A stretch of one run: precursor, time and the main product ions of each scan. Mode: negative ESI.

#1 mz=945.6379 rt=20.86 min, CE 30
(66.0225,79)
(115.9207,999)
(158.9766,676)
(341.1529,99)
(598.1400,113)
(714.5492,110)

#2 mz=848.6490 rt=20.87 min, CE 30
(61.9880,999)
(78.9589,90)
(168.0432,120)
(771.6398,127)
(798.6542,43)

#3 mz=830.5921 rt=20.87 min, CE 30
(78.9590,630)
(168.0430,753)
(279.2333,41)
(771.6387,999)

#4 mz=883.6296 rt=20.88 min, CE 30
(70.0740,91)
(78.9590,798)
(92.9354,109)
(96.9600,696)
(96.9694,999)
(100.0339,128)
(105.0852,136)
(108.1428,111)
(123.1145,130)
(146.1440,122)
(168.0432,658)
(334.3318,137)
(432.4855,123)
(618.7810,138)
(621.0212,160)
(769.9830,148)
(823.6628,524)

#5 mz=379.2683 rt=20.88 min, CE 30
(54.0182,185)
(62.9297,229)
(167.0039,254)
(311.1679,999)

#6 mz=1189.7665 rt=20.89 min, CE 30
(78.9589,245)
(152.9958,999)
(279.2332,381)
(281.2485,455)
(435.2507,137)

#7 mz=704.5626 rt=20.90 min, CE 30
(68.9955,67)
(78.9589,42)
(112.9852,125)
(255.2328,999)
(466.3300,50)
(619.0885,42)
(704.5540,179)

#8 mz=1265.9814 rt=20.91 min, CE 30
(77.9368,625)
(79.9837,702)
(82.0810,658)
(185.9279,721)
(223.0269,854)
(324.0131,764)
(586.2421,999)
(1036.4056,873)
(1108.9812,852)

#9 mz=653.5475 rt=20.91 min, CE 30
(61.9880,999)
(91.8092,53)

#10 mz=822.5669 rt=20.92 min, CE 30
(78.9589,761)
(168.0429,909)
(279.2327,999)
(307.2652,53)
(331.2646,101)
(492.3444,49)
(754.5748,227)
(771.6373,249)
(772.6442,782)

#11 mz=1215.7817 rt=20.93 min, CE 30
(78.9590,213)
(152.9958,999)
(171.0064,45)
(279.2329,405)
(281.2485,179)
(307.2647,111)
(309.2782,48)

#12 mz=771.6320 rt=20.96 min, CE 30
(76.9635,83)
(78.9589,999)
(168.0428,975)
(205.9581,99)
(225.9723,107)
(542.5319,106)
(771.6383,752)

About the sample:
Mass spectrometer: Thermo Q Exactive Orbitrap
Run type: pooled QC
Method: negative mode
Sample: sample source: Heart; material: Heart; chromatography: Reversed phase; Imtakt Cadenza CD-C18 (150 x 2.1mm, 3um); genotype: WT
Project: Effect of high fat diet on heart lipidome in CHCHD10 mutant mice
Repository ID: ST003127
